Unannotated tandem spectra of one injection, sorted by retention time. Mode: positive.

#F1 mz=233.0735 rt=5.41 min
99.9866	4
105.0296	10
106.0328	6
136.9292	4
164.9307	4
179.0066	7
179.9987	6
188.9243	4
209.0724	5
215.0187	29
216.1017	4
218.0857	14
229.9240	5
233.0773	100

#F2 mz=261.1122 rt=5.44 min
118.9178	5
145.0183	6
153.0570	4
186.9183	7
190.9613	5
198.9524	10
213.0763	5
241.0730	11
246.9183	6
249.0610	9
250.9061	6
251.2227	5
252.9225	9
256.9897	5
261.1128	100

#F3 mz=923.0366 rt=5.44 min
164.9582	13
229.9203	8
234.9623	8
245.9415	11
246.9196	13
247.9328	32
250.9089	21
259.9314	8
299.9279	20
317.9405	8
319.9365	8
321.9297	14
339.9369	9
341.9333	8
411.9332	8
433.9382	21
453.9533	21
565.9646	37
566.9543	9
657.9594	12
677.9791	67
678.9861	18
707.9219	7
789.9863	100
790.9630	12
791.0045	10
806.4875	7
808.0005	11

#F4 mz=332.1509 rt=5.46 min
85.0964	2
105.0331	5
122.0450	2
149.0590	100
150.0619	12
151.0661	3
165.1107	4
197.0092	3
215.0277	2
270.9411	2
283.0476	3
316.9265	2
330.1029	3

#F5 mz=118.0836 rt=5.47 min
100.0779	7
103.9552	9
112.0096	7
118.0840	100

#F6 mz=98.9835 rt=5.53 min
77.9967	12
80.9717	10
87.0014	6
88.0021	8
98.9832	100

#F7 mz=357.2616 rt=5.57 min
103.9728	2
105.0345	3
163.0746	18
178.8821	2
214.0659	4
223.0304	2
235.1654	2
238.0567	3
243.2643	3
247.2876	2
253.9373	2
265.0185	2
277.0833	2
285.0260	3
291.9216	2
308.9861	3
311.0536	2
318.0728	2
332.3041	2
339.1575	3
347.9305	3
350.9388	3
355.2708	3
357.2595	100

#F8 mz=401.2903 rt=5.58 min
85.0643	6
125.0565	4
149.0661	5
160.9203	4
177.1291	5
179.0036	4
186.8689	4
192.8866	4
234.8523	6
248.8542	5
251.0471	5
256.0009	6
270.9354	6
308.8741	4
311.1870	4
350.0566	5
368.8893	6
381.3394	6
382.8718	4
382.9997	4
398.8380	5
399.0558	6
399.0866	5
399.2284	4
399.2780	4
399.3065	11
401.2878	100

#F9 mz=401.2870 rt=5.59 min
108.0432	6
149.0560	6
232.9584	7
233.0340	5
234.1441	4
271.0794	5
282.1129	12
283.2658	4
290.9644	6
298.8215	6
312.1108	4
321.0030	8
325.9145	9
330.8320	4
331.0390	5
339.2228	5
389.0952	5
399.0855	8
401.2909	100

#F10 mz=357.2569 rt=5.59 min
105.0343	22
112.0273	6
138.9697	7
149.0603	4
163.0499	4
163.0736	16
212.1600	6
235.0633	5
254.9882	6
259.8857	6
271.0068	5
287.8297	4
290.8451	6
297.1840	8
298.8473	4
312.9993	6
315.9488	5
332.3042	5
337.2080	13
340.2882	14
341.2931	11
352.8017	5
355.2708	16
357.2597	100

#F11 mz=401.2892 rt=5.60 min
105.0362	11
124.9911	8
125.1334	8
149.0643	14
157.0238	7
179.0058	8
197.0185	7
215.0177	5
252.9169	8
254.8301	6
264.8938	6
283.0248	6
289.1119	9
312.1975	7
312.3058	5
337.1025	6
339.1919	7
339.2247	8
359.1477	7
372.7924	10
381.1617	6
399.0712	23
399.2989	11
401.2852	100

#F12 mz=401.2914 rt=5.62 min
98.1059	9
144.0737	4
152.1502	6
163.0791	7
186.9108	7
197.0145	6
215.0242	8
232.9753	6
252.9267	9
267.0464	6
270.0208	8
274.0536	5
277.0464	5
285.0623	11
297.0354	4
298.9293	5
300.8930	4
328.2144	6
348.2253	10
355.1473	4
367.0430	6
389.1149	4
392.8040	4
397.0157	6
399.1373	4
399.2234	7
399.3042	4
401.2870	100

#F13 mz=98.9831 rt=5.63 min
76.5108	7
83.9974	5
98.9825	100

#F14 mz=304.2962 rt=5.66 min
82.0251	7
91.0361	8
99.0444	7
113.0626	8
145.0845	7
150.0573	7
172.9526	6
181.0095	7
197.0059	5
203.0339	9
208.0012	6
212.2040	10
212.2368	21
237.8861	7
241.1067	8
242.9936	8
256.8986	11
258.9641	9
269.0470	5
270.0307	9
278.9483	8
299.9009	7
304.2964	100

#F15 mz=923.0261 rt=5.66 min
212.9153	4
227.9264	5
245.9379	9
246.9205	4
247.9347	27
250.9138	8
256.9636	6
268.9191	6
319.9291	5
321.9291	21
341.9381	11
342.9333	5
350.9839	4
431.9477	6
433.9426	9
449.9611	4
453.9446	14
454.9336	7
523.9475	6
545.9455	4
565.9692	19
657.9573	5
675.9819	3
677.9763	33
678.9721	13
789.9887	58
790.9983	10
923.0146	100

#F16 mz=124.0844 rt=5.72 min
83.0585	5
124.0860	100

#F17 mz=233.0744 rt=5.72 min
105.0288	7
118.9182	5
142.9483	7
147.9902	7
149.0110	6
168.1083	5
179.0007	6
191.9953	7
193.9383	6
199.0452	8
209.0672	12
210.0523	9
215.0249	13
217.1064	7
218.0699	9
218.9664	7
226.9653	8
233.0760	100

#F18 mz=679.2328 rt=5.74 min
237.0259	3
318.7614	2
322.2668	3
337.1056	33
338.1019	13
344.1670	3
351.1779	3
357.0210	3
362.8406	3
364.2089	3
364.8901	4
365.1372	100
366.1385	18
367.1448	12
368.1475	3
388.8537	3
444.9725	3
453.5136	2
479.7985	3
496.9600	3
569.7748	2
581.0316	2
589.9369	2
617.1361	3
647.0731	3
648.9248	3
655.9425	3
659.2595	2

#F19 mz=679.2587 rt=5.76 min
149.0567	4
178.0471	3
197.0103	5
208.0566	4
243.0970	5
258.9557	5
266.8858	3
274.9528	4
308.8980	6
313.0366	4
335.9681	5
337.1037	59
338.1091	17
344.8697	4
357.0268	5
365.1350	100
366.1375	45
366.7778	4
367.1246	8
379.1456	5
452.2465	4
479.0721	5
529.6465	5
543.0385	4
582.7452	4
598.8600	3
612.9946	5
677.4027	5

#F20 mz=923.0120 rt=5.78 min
175.9898	7
229.9156	4
245.9389	8
247.9321	19
250.9080	6
254.9828	3
291.9292	4
299.9320	3
320.9173	4
321.9307	12
337.1072	3
339.9414	4
451.9573	4
453.9483	16
454.9345	4
543.9601	7
544.9652	4
545.9512	7
563.9755	4
565.9664	9
635.9723	3
655.9664	6
657.9720	5
677.9788	41
789.9907	51
790.9962	11
791.9788	4
923.0103	100

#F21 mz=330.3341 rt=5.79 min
88.0730	5
105.0355	11
118.9176	5
149.0336	5
149.0589	100
150.0554	4
240.2729	9
259.1701	4
266.8906	5
268.3020	4
268.8908	5
271.2073	5
280.0162	3
283.1386	5
289.1180	4
291.2081	5
293.0009	5
297.0200	6
307.1648	3
309.0418	6
312.3241	7
318.1893	4
330.3326	32

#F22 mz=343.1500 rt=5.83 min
81.0691	4
105.0319	26
106.0361	3
163.0745	100
164.0791	21
165.0800	7
165.1663	3
176.1490	5
190.9585	3
211.0254	4
237.0489	2
239.1884	3
253.2482	4
284.1017	3
288.1239	2
305.1306	3
313.8784	3
314.0213	4
325.2261	4
326.1764	2
327.2061	5
331.0559	3
331.1873	3
341.1146	3

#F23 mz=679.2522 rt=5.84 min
154.9400	4
191.0110	2
257.9385	4
276.9732	3
277.0076	3
278.8714	4
308.8774	3
323.0668	3
337.1039	60
338.1058	23
339.1138	11
365.0927	3
365.1371	100
366.1401	23
367.1291	6
411.1837	3
436.8164	3
442.7418	3
506.9509	4
542.9717	3
591.9077	3
592.9793	4
622.1409	3
622.2560	3
633.8102	3
644.5247	2
655.0080	4
677.4388	3

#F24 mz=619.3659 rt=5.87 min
102.0568	10
177.1320	13
215.0253	11
258.0859	11
299.0242	10
306.9063	10
306.9985	12
314.0534	12
353.0308	14
362.0267	10
362.8245	10
381.0973	11
414.0005	10
415.0768	10
477.9908	17
496.3633	13
501.9341	12
515.3174	20
523.1221	14
535.0652	10
540.0123	19
546.9949	10
548.0159	20
558.0179	20
573.3578	24
573.4349	14
597.0692	11
619.3622	100

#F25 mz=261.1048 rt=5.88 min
203.0640	87
216.9488	100
232.0342	83

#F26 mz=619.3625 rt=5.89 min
187.0147	44
195.9968	60
242.2643	53
244.2857	44
246.9196	75
266.2888	55
267.9377	40
289.9445	76
290.9229	45
310.2119	55
332.9199	42
337.0956	100
344.8943	40
353.9685	58
363.1750	53
376.9689	45
384.7920	51
456.3006	40
479.0731	40
479.1866	49
503.1322	47
538.9312	38
540.0160	38
541.9823	53
566.0544	42
573.3640	64
598.0063	60
616.4669	49

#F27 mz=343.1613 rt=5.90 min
77.0360	5
105.0324	31
106.0340	3
127.1164	4
141.1257	4
153.0353	5
157.0725	3
162.9811	3
163.0736	100
164.0777	23
232.9115	3
240.2354	3
249.2382	3
263.1956	3
290.8629	3
302.0751	3
308.9883	3
320.9276	3
324.2362	4
324.8476	2
325.0159	5
327.1239	3
341.2637	2

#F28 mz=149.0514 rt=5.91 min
105.0344	100
122.4999	17

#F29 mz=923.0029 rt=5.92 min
185.9469	5
229.9206	12
232.9188	7
246.9201	5
247.9330	12
248.9162	4
249.9222	4
250.9094	5
254.9713	5
256.9685	6
268.9178	5
339.9516	5
341.9406	5
359.9476	4
433.9346	5
453.9464	6
485.3134	4
543.9523	6
563.9724	4
565.9643	12
583.9659	4
675.9572	6
677.9717	44
678.9861	7
789.9859	48
790.9911	14
808.0199	5
923.0149	100

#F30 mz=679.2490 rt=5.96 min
142.9492	4
159.1156	4
161.1279	3
175.1369	3
190.9566	3
195.9727	2
337.1054	55
338.1062	9
344.9026	3
350.8712	4
365.0064	3
365.0889	3
365.1350	100
366.1379	19
435.2764	3
479.3940	3
479.9882	3
526.1024	3
552.2265	2
576.8428	4
584.9995	3
588.9926	4
594.8541	4
628.8983	3
636.4828	3
641.0237	3
654.6557	3
676.2851	2

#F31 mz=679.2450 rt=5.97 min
178.1248	2
186.0804	3
243.0930	2
337.1057	52
338.1089	14
359.1739	2
361.2343	2
365.1356	100
366.1365	19
367.1464	4
369.0137	2
421.5018	2
645.1467	3

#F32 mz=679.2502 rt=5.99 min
229.0405	3
240.0477	2
246.9712	2
255.0478	3
260.8770	4
274.0012	3
280.8317	2
298.9015	2
308.0043	2
337.0362	4
337.1015	38
337.1388	5
338.1072	6
339.7686	3
348.0217	3
364.1200	4
364.3200	3
365.1372	100
366.1354	18
367.1379	6
379.0248	2
482.0456	2
483.1895	3
570.4980	3
599.9031	3
634.9340	3
635.0711	2
665.1425	2

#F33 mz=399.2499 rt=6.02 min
83.0843	24
101.0939	19
151.0914	10
190.0016	7
192.8454	9
196.9943	10
199.0739	92
200.0778	8
243.1000	11
244.1324	13
263.0049	9
283.2293	8
283.2647	34
298.9237	9
299.0835	8
299.1589	100
300.1603	16
311.1440	12
312.3009	11
317.0623	8
343.1847	8
345.2120	12
348.1121	9
371.0772	8
380.0482	10
392.1901	8
397.3224	12
397.3813	10

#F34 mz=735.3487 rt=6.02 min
180.0847	9
185.0654	12
214.8830	7
229.0000	7
259.1591	7
308.7136	8
321.1364	14
332.0323	7
337.0880	9
342.8064	7
365.1457	10
376.8546	7
390.8882	12
399.0713	8
402.3561	6
406.8481	7
421.2309	100
421.3661	9
422.2332	20
451.0610	6
523.0334	7
524.8055	6
542.2109	8
579.3080	8
634.5980	10
689.4390	7
699.1102	6
732.5151	7

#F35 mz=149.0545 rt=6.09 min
95.0879	20
105.0312	100
130.0027	12

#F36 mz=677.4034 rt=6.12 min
149.0616	7
164.9269	4
267.0416	4
324.8585	3
326.0603	4
336.9636	4
337.1045	65
338.1132	11
362.2932	4
365.1371	100
365.2015	3
366.1379	26
367.1377	4
387.2393	4
431.0417	4
454.8863	5
496.2588	3
514.7717	4
553.8675	5
569.1243	6
581.1552	4
619.2517	5
631.3949	4
631.4249	8
636.9349	3
674.5591	5
675.7604	5
677.4016	40

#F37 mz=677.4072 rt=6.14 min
81.0322	7
88.0474	5
109.1018	5
163.0657	5
180.9548	4
183.0633	5
230.9908	4
241.1062	4
292.9142	5
299.1480	4
330.8525	4
337.1039	59
337.8375	5
338.0541	5
338.1073	7
339.1111	5
365.1339	100
366.1408	13
366.2357	4
377.7559	6
450.9385	6
462.2906	4
479.0804	6
573.3815	5
631.4042	9
651.1436	7
661.0663	5
677.4113	49

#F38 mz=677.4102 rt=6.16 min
87.0420	3
164.9319	5
167.1060	3
287.2119	3
319.2171	3
337.1002	32
338.1080	6
357.1868	3
365.1347	100
366.1438	31
367.1288	3
370.9086	3
380.7915	3
382.1976	3
402.9505	5
463.1753	3
500.8894	3
505.0816	3
516.2092	3
547.0220	3
556.7736	3
612.9462	4
622.9364	4
631.3766	6
631.4212	4
657.0059	3
661.7628	3
677.4077	63

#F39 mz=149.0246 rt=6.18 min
105.0333	58
127.0338	12
149.0221	100

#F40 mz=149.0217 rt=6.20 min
105.0335	100
106.0358	11
121.0325	40
133.0155	18
149.0252	100

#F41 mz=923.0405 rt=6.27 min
218.1088	8
228.9080	9
229.9193	28
232.9284	8
245.9365	9
246.9202	8
247.9325	28
250.9060	13
267.0071	10
337.9409	13
341.9368	15
362.9267	9
411.9381	10
433.9406	13
451.9580	15
453.9511	19
495.9615	8
563.9748	12
565.9642	51
566.9505	8
657.9673	8
675.9846	9
677.8947	11
677.9779	63
678.9886	14
789.9880	100
790.9958	19
808.0192	10

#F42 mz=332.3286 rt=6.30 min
87.0395	3
91.0541	14
92.0560	8
105.0463	5
117.0672	6
123.0455	2
148.9323	5
149.0322	3
149.0583	100
150.0627	11
151.9754	3
172.9498	2
176.9877	3
207.0989	4
210.8943	3
219.0347	2
240.2724	11
241.2731	6
255.0523	3
270.9261	10
284.1527	3
288.9310	2
316.2501	3
329.2070	3
330.1619	2
332.3303	34

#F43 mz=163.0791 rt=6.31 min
91.0577	10
101.9496	5
105.0332	39
117.9567	8
119.9642	8
145.0679	9
163.0759	100

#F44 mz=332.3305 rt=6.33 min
91.0509	4
105.0321	5
124.0857	3
136.9258	3
148.0826	3
148.8463	3
149.0593	100
149.1170	5
150.0599	11
172.9135	3
175.0814	3
207.1306	5
228.9044	4
240.2652	5
241.2712	10
246.9780	3
252.0907	3
256.9720	3
268.8827	3
269.3109	5
270.8936	3
272.1400	4
288.9138	8
288.9708	6
292.1301	3
307.2200	5
309.1099	3
332.3280	51

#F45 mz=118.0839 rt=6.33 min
113.9559	6
118.0848	100

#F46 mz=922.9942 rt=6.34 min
208.9522	8
229.9253	6
246.9206	16
247.9314	17
248.9157	10
250.9122	8
259.9541	6
265.9427	7
319.9321	17
321.9326	29
341.9335	9
433.9406	10
451.9519	7
453.9546	12
469.8718	6
543.9543	7
545.9671	11
563.9620	8
565.9739	20
566.9580	9
677.9744	64
678.9739	10
769.9866	8
770.0298	7
789.9182	7
789.9914	100
790.9938	10
808.0060	8

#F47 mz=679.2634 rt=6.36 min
170.9292	4
243.1036	3
300.8733	4
307.0485	3
326.8976	3
327.0506	4
336.8398	4
337.0438	5
337.1041	48
338.1026	25
346.1438	4
350.8844	3
361.1974	3
365.0271	4
365.1378	100
366.1387	30
367.1488	3
387.2192	4
472.1097	3
480.0846	3
528.7823	3
545.0656	3
551.2986	4
567.4937	3
595.8141	4
631.5289	5
658.9329	3
677.3833	5

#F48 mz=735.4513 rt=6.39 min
160.9782	7
169.0480	5
256.1644	5
262.9090	7
267.0507	5
286.9396	7
337.1028	7
346.8675	8
350.2782	5
360.9867	5
373.1140	6
380.8388	5
427.2110	7
437.0812	6
520.8067	5
558.8112	5
568.7157	6
585.7482	8
652.3433	8
664.0533	6
667.4164	7
689.4453	14
692.9718	5
697.3627	5
708.4128	6
718.4017	6
722.6461	6
735.4541	100

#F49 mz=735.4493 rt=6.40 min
81.0255	5
183.0658	3
207.1352	4
215.1181	4
223.0914	4
261.1149	4
277.0658	4
301.1706	4
316.9892	4
333.9317	4
370.8611	4
387.9090	3
394.8673	4
396.3583	3
396.8651	3
398.8337	6
421.2350	6
422.8538	3
441.0688	4
480.2885	4
542.3214	4
550.9877	4
585.3740	5
630.2273	3
632.6799	3
689.4452	10
733.2219	4
735.4527	100

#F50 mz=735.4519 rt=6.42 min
164.0721	6
195.8912	7
324.2522	6
356.8596	6
389.0503	9
392.8162	8
397.9408	6
421.2139	6
423.7655	6
434.1140	6
451.0492	8
458.3086	6
463.1374	6
474.4092	9
479.0944	8
479.1513	5
497.0982	5
532.7297	7
539.2742	8
541.0195	6
595.4548	6
618.8047	5
643.4527	6
669.9550	6
689.4412	16
690.4573	18
709.9986	6
735.4460	100

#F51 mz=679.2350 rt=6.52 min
142.9403	2
262.0431	3
276.0616	3
278.8675	2
308.8773	3
318.8753	6
337.1054	59
338.1120	6
339.1042	4
347.4122	2
348.0899	2
365.1360	100
366.0820	2
366.1379	15
367.1341	5
429.8549	2
485.9385	2
559.0825	3
559.3229	3
595.0226	2
597.3179	4
614.0411	3
636.9722	2
638.9330	2
655.9578	2
657.3397	3
677.1122	3
677.4008	8

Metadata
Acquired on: maXis
Study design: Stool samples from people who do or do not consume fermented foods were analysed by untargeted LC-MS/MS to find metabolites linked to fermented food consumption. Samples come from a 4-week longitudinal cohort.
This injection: run type: blank
Dataset: Danone fermentation study
